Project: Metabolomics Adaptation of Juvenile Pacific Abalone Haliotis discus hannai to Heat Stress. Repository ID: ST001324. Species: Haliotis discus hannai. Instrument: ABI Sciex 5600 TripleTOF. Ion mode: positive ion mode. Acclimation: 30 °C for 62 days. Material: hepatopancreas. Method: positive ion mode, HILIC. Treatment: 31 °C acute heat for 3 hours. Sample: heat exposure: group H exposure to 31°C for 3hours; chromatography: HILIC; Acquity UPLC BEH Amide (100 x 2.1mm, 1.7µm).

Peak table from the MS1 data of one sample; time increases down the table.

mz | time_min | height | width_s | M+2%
375.211 | 6.14 | 2.6e3 | 4 | -
652.260 | 6.14 | 2.1e3 | 3 | -
272.079 | 6.14 | 2.1e3 | 6 | -
378.185 | 6.14 | 2.1e3 | 5 | -
552.201 | 6.14 | 1.8e3 | 5 | -
181.070 | 6.14 | 1.8e3 | 3 | -
629.272 | 6.15 | 1.2e4 | 3 | -
657.217 | 6.15 | 6.2e3 | 4 | -
565.269 | 6.15 | 6.2e3 | 3 | -
612.257 | 6.15 | 4.8e3 | 4 | -
441.206 | 6.15 | 4.3e3 | 5 | -
218.101 | 6.15 | 3.4e3 | 7 | -
301.139 | 6.15 | 2.6e3 | 4 | -
1138.435 | 6.15 | 2.2e3 | 8 | -
506.205 | 6.15 | 2.2e3 | 11 | -
206.101 | 6.17 | 1.4e4 | 4 | -
322.105 | 6.17 | 8.1e3 | 4 | -
159.076 | 6.17 | 8.0e3 | 4 | -
463.189 | 6.17 | 4.0e3 | 4 | -
176.102 | 6.17 | 4.0e3 | 4 | -
1011.418 | 6.17 | 3.6e3 | 4 | -
201.158 | 6.17 | 2.0e3 | 26 | -
750.338 | 6.17 | 1.9e3 | 4 | -
989.437 | 6.17 | 1.8e3 | 4 | -
238.127 | 6.18 | 2.0e4 | 4 | -
510.228 | 6.18 | 1.3e4 | 2 | -
158.080 | 6.18 | 1.0e4 | 3 | -
237.156 | 6.18 | 5.0e3 | 22 | -
605.263 | 6.18 | 3.9e3 | 4 | -
270.144 | 6.18 | 2.4e3 | 8 | -
384.185 | 6.19 | 8.3e3 | 6 | -
341.156 | 6.19 | 3.8e3 | 3 | -
729.336 | 6.19 | 3.7e3 | 4 | -
419.165 | 6.19 | 3.1e3 | 5 | -
532.210 | 6.19 | 3.1e3 | 4 | -
247.128 | 6.19 | 2.9e3 | 4 | -
204.085 | 6.19 | 2.9e3 | 10 | -
562.257 | 6.19 | 2.4e3 | 8 | -
566.203 | 6.19 | 2.2e3 | 3 | -
290.180 | 6.19 | 2.1e3 | 4 | -
480.179 | 6.19 | 1.8e3 | 3 | -
518.194 | 6.20 | 1.9e4 | 3 | -
304.160 | 6.20 | 1.6e4 | 4 | -
476.189 | 6.20 | 6.5e3 | 4 | -
478.200 | 6.20 | 5.3e3 | 4 | -
509.076 | 6.20 | 4.9e3 | 3 | -
391.170 | 6.20 | 4.0e3 | 5 | -
708.291 | 6.20 | 3.7e3 | 6 | -
730.271 | 6.20 | 2.7e3 | 5 | -
387.138 | 6.22 | 9.8e3 | 6 | -
375.196 | 6.22 | 6.6e3 | 4 | -
123.054 | 6.22 | 5.9e3 | 6 | -
164.090 | 6.22 | 4.6e3 | 5 | -
277.045 | 6.22 | 3.2e3 | 4 | -
331.207 | 6.22 | 2.9e3 | 5 | -
588.369 | 6.22 | 2.4e3 | 4 | -
364.062 | 6.22 | 2.3e3 | 5 | -
368.215 | 6.22 | 2.1e3 | 9 | -
593.297 | 6.22 | 2.1e3 | 4 | -
294.177 | 6.22 | 2.1e3 | 7 | -
589.229 | 6.22 | 1.9e3 | 5 | -
219.096 | 6.22 | 1.7e3 | 13 | -
816.322 | 6.23 | 9.3e3 | 4 | -
332.170 | 6.23 | 5.7e3 | 5 | -
861.379 | 6.23 | 4.9e3 | 4 | -
180.085 | 6.23 | 4.7e3 | 7 | -
838.305 | 6.23 | 2.8e3 | 3 | -
429.209 | 6.23 | 2.5e3 | 6 | -
417.244 | 6.23 | 2.5e3 | 4 | -
283.139 | 6.23 | 2.4e3 | 5 | -
401.203 | 6.23 | 2.0e3 | 6 | -
613.194 | 6.23 | 2.0e3 | 6 | -
195.002 | 6.23 | 1.9e3 | 3 | -
548.242 | 6.23 | 1.7e3 | 11 | -
598.171 | 6.24 | 9.4e3 | 3 | -
301.113 | 6.24 | 6.9e3 | 4 | -
264.107 | 6.24 | 6.8e3 | 5 | 80
163.059 | 6.24 | 4.7e3 | 5 | -
342.138 | 6.24 | 4.6e3 | 5 | -
707.219 | 6.24 | 4.4e3 | 3 | -
560.215 | 6.24 | 4.1e3 | 5 | -
948.349 | 6.24 | 4.0e3 | 4 | -
311.179 | 6.24 | 2.9e3 | 11 | -
317.217 | 6.24 | 2.4e3 | 7 | -
953.408 | 6.24 | 2.3e3 | 4 | -
189.122 | 6.26 | 2.0e4 | 4 | -
172.095 | 6.26 | 4.0e3 | 5 | -
277.175 | 6.26 | 3.0e3 | 3 | -
474.290 | 6.26 | 2.6e3 | 5 | -
335.163 | 6.26 | 1.8e3 | 3 | -
234.096 | 6.27 | 7.4e3 | 3 | -
607.221 | 6.27 | 7.4e3 | 4 | -
302.052 | 6.27 | 5.3e3 | 4 | -
581.265 | 6.27 | 4.7e3 | 4 | -
284.043 | 6.27 | 2.2e3 | 5 | -
541.169 | 6.27 | 2.1e3 | 4 | -
381.077 | 6.28 | 1.2e4 | 5 | 11
175.118 | 6.28 | 5.3e3 | 8 | -
403.192 | 6.28 | 5.3e3 | 5 | -
293.083 | 6.28 | 2.7e3 | 3 | -
